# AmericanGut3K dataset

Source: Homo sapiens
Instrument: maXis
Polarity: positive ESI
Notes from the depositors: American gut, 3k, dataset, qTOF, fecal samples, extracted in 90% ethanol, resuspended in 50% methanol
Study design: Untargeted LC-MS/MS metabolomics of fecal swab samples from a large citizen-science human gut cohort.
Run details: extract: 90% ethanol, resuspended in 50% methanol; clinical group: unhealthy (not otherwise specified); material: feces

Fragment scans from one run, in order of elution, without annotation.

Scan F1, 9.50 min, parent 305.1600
#mass;Int. (%)
87.9739;5.3
147.0142;4.4
168.0362;4.6
174.0148;4.6
212.2322;4.0
213.2393;3.8
258.9491;4.2
259.1182;3.2
303.1450;14.1
305.1555;100.0

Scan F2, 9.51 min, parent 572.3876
#mass;Int. (%)
115.0819;7.9
125.0830;7.9
195.1151;7.3
222.1406;8.4
265.1226;13.2
283.2660;19.7
284.9051;8.7
373.2589;8.1
569.1177;9.3
569.2913;10.4
569.5712;11.8
570.4080;27.8
570.4575;8.4
572.3907;100.0

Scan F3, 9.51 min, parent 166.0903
#mass;Int. (%)
83.0622;2.3
84.0422;2.3
85.0447;3.2
107.9691;2.7
123.0907;2.3
124.0864;100.0
125.0804;14.5
148.0879;2.3
164.1282;2.2

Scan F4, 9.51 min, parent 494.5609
#mass;Int. (%)
90.9760;5.3
98.9842;7.3
119.0492;4.1
197.1181;3.6
211.0458;3.4
234.1596;3.4
253.2695;3.6
267.1760;6.1
326.8704;3.5
361.2014;4.5
435.3581;8.4
453.3349;5.5
492.5502;5.0
494.5653;100.0

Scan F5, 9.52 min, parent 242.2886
#mass;Int. (%)
83.0842;100.0
85.0958;72.7
86.1055;68.2
113.1346;68.2
135.0649;54.6
173.0910;56.8
180.0850;50.0
199.1200;45.5
225.1113;65.9

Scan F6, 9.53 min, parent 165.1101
#mass;Int. (%)
83.0572;5.3
84.0438;4.5
85.0362;3.8
106.0632;5.5
122.0699;5.3
123.0879;12.2
124.0873;100.0
125.0785;4.2
130.0658;4.5
147.0940;9.1
148.0854;4.0
165.1124;27.6

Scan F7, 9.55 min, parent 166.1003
#mass;Int. (%)
82.0261;2.7
83.0631;2.5
84.0435;3.3
107.0578;2.3
123.0823;1.9
124.0870;90.2
125.0336;3.0
125.0693;4.7
125.0851;7.6
166.0977;100.0

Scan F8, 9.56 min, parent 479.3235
#mass;Int. (%)
98.9826;26.8
116.9954;6.6
124.9402;5.0
227.2068;5.0
243.9422;8.2
256.2681;5.5
257.2699;5.5
267.1697;8.4
311.1318;6.1
431.3703;5.2
436.3764;6.8
476.3344;6.1
477.3922;5.9
479.3242;100.0

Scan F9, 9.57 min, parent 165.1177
#mass;Int. (%)
83.0584;19.8
123.0780;5.8
124.0863;90.1
124.1146;6.9
125.0733;16.2
146.0862;6.3
148.0850;12.7
165.1147;100.0

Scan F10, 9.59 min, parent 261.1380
#mass;Int. (%)
90.9772;100.0
122.0852;84.6
150.0632;80.8
201.0781;100.0
224.1294;100.0

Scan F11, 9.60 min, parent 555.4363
#mass;Int. (%)
87.0440;4.6
123.0906;5.0
233.0297;8.5
283.2739;8.1
330.2676;4.6
344.0118;4.6
379.2683;6.8
502.7762;6.6
536.5143;4.8
553.2944;8.7
553.3514;7.1
553.4385;6.2
553.4998;6.8
555.4350;100.0

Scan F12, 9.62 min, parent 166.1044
#mass;Int. (%)
84.0459;19.5
85.0311;3.6
109.0294;6.5
122.0703;4.4
123.0895;3.7
124.0859;100.0
125.0698;3.6
125.0907;6.8
137.0710;3.1
148.0858;12.3
149.0741;4.1

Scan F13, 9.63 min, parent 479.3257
#mass;Int. (%)
98.9849;11.1
124.9364;3.8
127.0749;7.5
157.1215;6.6
159.1162;5.1
267.1693;3.5
387.4026;4.0
403.2445;4.9
419.2482;3.5
431.3515;3.3
436.3630;9.3
476.3240;3.6
477.2768;3.5
479.3250;100.0

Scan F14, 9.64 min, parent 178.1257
#mass;Int. (%)
96.0461;10.7
119.0491;32.4
120.0503;8.3
124.0863;5.5
161.0949;6.4
178.1223;100.0

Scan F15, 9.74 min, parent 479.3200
#mass;Int. (%)
89.0590;23.1
98.9826;100.0
124.9373;62.5
177.1160;23.1
267.1646;11.9
280.9785;15.0
311.1313;44.4
345.1657;13.7
357.9977;16.9
383.3433;21.2
413.2231;15.0
435.3712;13.7
436.3669;11.9
477.4218;11.9

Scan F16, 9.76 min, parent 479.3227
#mass;Int. (%)
89.0595;4.7
98.9830;41.6
99.0002;7.4
99.1150;4.9
116.9952;5.3
267.1637;4.5
278.2863;5.1
311.1384;10.2
312.1201;7.0
340.3852;5.3
340.6803;4.5
417.3012;5.1
435.3631;4.7
479.3248;100.0

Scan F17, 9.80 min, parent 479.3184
#mass;Int. (%)
83.0818;2.4
98.9840;11.2
164.0357;2.4
181.0531;2.2
181.1586;2.2
214.1687;2.3
228.2052;2.3
268.1657;2.5
311.1339;8.4
346.0866;2.2
363.2826;2.8
476.5129;2.9
477.2867;3.2
479.3252;100.0

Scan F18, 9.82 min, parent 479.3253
#mass;Int. (%)
98.9858;3.3
106.9508;2.0
167.0687;2.0
242.1671;2.8
253.1356;2.0
267.1797;1.9
297.0811;2.6
298.8170;2.1
311.1364;3.8
370.3689;2.3
460.2896;2.9
461.2856;2.7
477.2163;2.1
479.3252;100.0

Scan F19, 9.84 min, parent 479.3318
#mass;Int. (%)
98.9846;100.0
107.9709;24.0
124.9363;51.0
135.9474;18.0
267.1774;31.0
311.1252;43.0
313.1376;19.0
343.2328;35.0
365.9718;22.0
384.1318;24.0
421.2420;22.0
438.9822;27.0
459.2947;35.0
477.2634;22.0

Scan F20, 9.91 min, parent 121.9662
#mass;Int. (%)
121.9661;100.0
122.0756;41.4
122.0967;55.2

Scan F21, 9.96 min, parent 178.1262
#mass;Int. (%)
90.9722;7.7
109.0707;5.3
119.0481;24.0
120.0546;5.6
135.0921;6.1
138.1155;4.6
161.0342;4.8
178.1227;100.0

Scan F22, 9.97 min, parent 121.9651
#mass;Int. (%)
96.0831;28.0
100.9434;12.8
121.9643;100.0

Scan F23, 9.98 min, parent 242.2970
#mass;Int. (%)
85.0979;61.1
107.9668;80.6
117.0623;69.4
127.0775;52.8
172.9811;50.0
201.0978;100.0

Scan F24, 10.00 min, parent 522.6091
#mass;Int. (%)
80.9474;29.5
124.9311;20.9
215.0649;31.8
242.2871;24.8
268.1988;25.6
430.8768;22.5
442.4552;25.6
457.7827;20.9
462.2856;22.5
479.3230;100.0
480.3337;68.2
482.9876;26.4
519.4055;21.7
520.5839;53.5

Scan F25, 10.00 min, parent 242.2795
#mass;Int. (%)
85.1006;100.0
104.8973;46.4
166.0684;44.9
198.2192;37.7
217.1270;34.8

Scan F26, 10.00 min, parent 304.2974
#mass;Int. (%)
87.9774;21.9
91.0552;17.6
112.0720;8.6
158.9671;6.8
163.0037;6.8
168.0426;6.5
169.0351;6.3
170.0310;11.8
190.0221;16.9
212.2362;19.1
218.9308;8.6
261.1647;7.3
302.2982;6.8
304.2993;100.0

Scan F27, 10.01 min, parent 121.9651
#mass;Int. (%)
83.0605;11.5
121.9673;100.0

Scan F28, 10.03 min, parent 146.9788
#mass;Int. (%)
103.0465;3.9
104.0447;10.2
121.9491;4.6
121.9675;4.4
123.9640;100.0
130.0242;3.1
131.9616;3.4
133.9613;15.9
146.9804;18.9

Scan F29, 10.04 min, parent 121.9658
#mass;Int. (%)
95.0641;17.4
121.9668;100.0

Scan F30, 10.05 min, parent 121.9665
#mass;Int. (%)
79.0530;12.5
121.9638;100.0

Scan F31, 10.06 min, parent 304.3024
#mass;Int. (%)
82.9434;14.0
87.9783;28.1
91.0525;56.1
104.0107;13.4
121.1028;15.2
148.0076;23.2
162.9995;11.0
170.0264;13.4
190.0216;23.8
212.2402;25.6
243.0876;16.5
304.2995;100.0

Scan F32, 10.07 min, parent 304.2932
#mass;Int. (%)
91.0518;100.0
147.0160;34.9
151.0097;55.5
168.0123;38.1
168.0363;74.6
190.0197;61.9
212.2401;74.6
221.1888;31.7
257.0352;28.6
258.0041;60.3
274.7852;25.4
302.3166;65.1

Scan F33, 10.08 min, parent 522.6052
#mass;Int. (%)
98.9771;21.9
124.9386;30.7
177.1018;18.2
191.0153;17.5
215.9176;17.5
216.9234;44.5
268.2989;19.0
278.9865;17.5
355.1314;16.8
388.1196;14.6
478.0151;19.7
479.3275;100.0
481.3391;16.8
520.5717;32.1

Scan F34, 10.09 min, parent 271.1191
#mass;Int. (%)
85.1002;43.5
124.0850;18.3
130.0974;19.1
141.1657;19.1
159.0603;23.7
163.1089;20.6
204.9847;17.6
214.9964;17.6
230.1413;100.0

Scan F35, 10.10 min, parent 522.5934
#mass;Int. (%)
170.0865;3.9
190.9029;8.1
226.9512;5.1
262.9956;3.6
311.1322;4.2
388.8632;3.6
451.3115;4.0
479.1799;4.2
479.3285;16.7
480.3238;8.7
481.3385;6.0
506.9829;3.9
519.4380;4.8
522.5989;100.0

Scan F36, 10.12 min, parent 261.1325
#mass;Int. (%)
90.9753;10.6
122.0555;4.2
126.0277;5.5
134.0661;2.8
192.0222;2.5
201.1073;3.7
243.1622;3.0
261.1293;100.0

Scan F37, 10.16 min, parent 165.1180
#mass;Int. (%)
83.0612;6.7
114.9240;4.8
123.0918;4.4
124.0858;100.0
125.0848;9.2
147.0925;10.4
148.0851;8.9
150.0614;4.8

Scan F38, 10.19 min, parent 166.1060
#mass;Int. (%)
81.0392;3.0
84.0437;2.9
95.0617;3.8
123.0626;2.3
124.0877;100.0
125.0798;10.3

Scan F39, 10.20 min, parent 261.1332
#mass;Int. (%)
90.9775;14.4
126.0286;6.4
195.0014;6.8
197.1144;4.5
215.0983;4.1
261.1306;100.0

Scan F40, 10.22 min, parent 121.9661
#mass;Int. (%)
107.0779;34.5
121.9654;100.0

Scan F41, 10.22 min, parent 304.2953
#mass;Int. (%)
87.9742;9.1
91.0563;11.4
124.0848;14.2
131.0509;11.0
151.0111;8.7
152.0024;11.8
163.8385;9.4
168.0361;10.2
170.0277;11.0
172.9902;12.6
173.0202;9.4
190.0190;34.6
212.2364;36.2
304.2961;100.0

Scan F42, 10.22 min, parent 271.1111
#mass;Int. (%)
85.1035;96.2
99.1145;44.9
118.0655;37.2
148.0909;51.3
213.0533;34.6
230.1441;100.0
231.1278;23.1
243.1628;28.2
269.2664;26.9

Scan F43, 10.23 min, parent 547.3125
#mass;Int. (%)
213.1607;7.1
219.1747;11.8
226.9521;9.3
311.1385;19.6
311.1775;10.6
347.0940;7.1
382.9657;8.1
479.3217;100.0
480.3336;41.0
481.2790;7.1
545.3371;13.4
545.3787;7.8
545.4103;10.2
547.3104;41.6

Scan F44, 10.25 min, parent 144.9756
#mass;Int. (%)
85.0392;2.8
103.9631;2.4
121.9655;100.0
122.9676;2.3
131.9267;2.2
131.9615;26.5

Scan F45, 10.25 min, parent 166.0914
#mass;Int. (%)
83.0617;3.3
122.1016;2.8
124.0874;100.0
125.0771;16.1
126.0779;4.8
148.0870;8.1

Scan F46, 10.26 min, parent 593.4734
#mass;Int. (%)
236.1264;7.4
291.9413;6.2
356.9888;5.9
379.0111;6.5
458.9394;5.9
479.3250;5.3
521.0460;5.3
527.6445;5.0
531.2747;6.8
558.5350;6.5
590.3943;5.3
593.4769;100.0

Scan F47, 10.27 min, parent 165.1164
#mass;Int. (%)
83.0591;6.1
84.0256;6.1
124.0870;100.0
125.0897;7.5
136.1000;9.3
148.0873;4.5
149.0839;5.9
165.1131;69.0

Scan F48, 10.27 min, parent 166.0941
#mass;Int. (%)
83.0590;5.8
84.0431;1.9
86.0633;3.7
124.0866;62.8
125.0792;4.8
125.1098;1.6
126.0420;1.7
148.0833;3.0
149.0692;2.2
150.1142;1.9
166.0962;100.0

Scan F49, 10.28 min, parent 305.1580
#mass;Int. (%)
91.0551;6.7
104.0083;5.3
151.0089;6.7
152.0157;5.8
168.0422;11.4
180.9664;6.0
190.0183;6.0
212.2369;27.2
213.2481;5.3
215.1476;5.3
245.1121;7.9
258.0006;4.9
259.1331;6.7
305.1559;100.0

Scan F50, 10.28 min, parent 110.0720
#mass;Int. (%)
109.0761;100.0
110.0691;74.5
110.0952;12.1

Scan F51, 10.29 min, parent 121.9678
#mass;Int. (%)
121.0710;16.7
121.9656;100.0
122.0715;15.3
122.0970;43.3

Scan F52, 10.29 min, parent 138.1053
#mass;Int. (%)
94.0640;6.7
97.0757;9.7
98.0959;7.6
138.1024;100.0

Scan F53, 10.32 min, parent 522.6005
#mass;Int. (%)
90.9738;5.4
98.9832;5.0
125.0965;4.3
147.0152;4.7
185.0194;5.1
186.1272;5.1
235.1421;4.2
283.1705;6.2
326.9621;5.4
372.9982;6.1
386.9601;4.5
479.3292;12.3
480.3404;5.4
522.5972;100.0

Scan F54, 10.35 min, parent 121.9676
#mass;Int. (%)
103.9544;5.8
121.9678;100.0

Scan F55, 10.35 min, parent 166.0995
#mass;Int. (%)
91.0833;2.6
109.0755;3.4
122.0957;2.7
124.0859;72.3
125.0901;5.1
166.0974;100.0

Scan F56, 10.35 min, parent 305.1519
#mass;Int. (%)
91.0521;6.6
151.0110;12.3
155.9613;4.5
158.9655;8.6
167.0448;8.0
168.0389;13.4
170.0273;13.0
190.0188;33.4
212.2345;11.4
242.0487;7.7
250.1453;4.5
258.0107;4.3
303.1550;9.3
305.1548;100.0

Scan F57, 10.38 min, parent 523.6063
#mass;Int. (%)
78.9741;8.4
147.0200;8.8
158.9642;11.9
176.0039;12.3
217.0724;10.2
226.9497;24.6
294.9997;11.9
313.9673;13.0
413.0174;7.7
459.0472;7.7
479.3233;17.5
480.3206;9.8
520.5797;10.9
523.6005;100.0

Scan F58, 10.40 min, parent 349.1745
#mass;Int. (%)
89.0613;35.5
101.0600;28.9
160.9736;39.5
179.0235;27.6
193.1121;44.7
205.0703;61.9
249.1073;38.1
263.0933;26.3
265.1095;39.5
290.1431;39.5
293.1170;31.6
304.1454;26.3
329.1693;48.7
347.1672;100.0

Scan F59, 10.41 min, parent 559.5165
#mass;Int. (%)
90.9755;7.5
125.0320;9.2
198.0138;10.2
206.8715;8.2
251.1856;9.2
287.1222;8.2
301.0266;12.5
353.1624;9.8
387.0536;12.5
423.2130;9.2
516.3163;9.8
518.9678;9.2
556.1017;7.9
559.5211;100.0

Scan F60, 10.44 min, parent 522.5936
#mass;Int. (%)
110.1249;4.3
147.0131;5.1
170.0310;2.9
181.1001;2.7
186.1245;3.5
226.9520;5.6
435.0178;3.3
479.3281;8.7
480.3211;8.2
483.0037;3.0
509.3705;2.7
519.2859;3.4
519.8249;3.4
522.6008;100.0
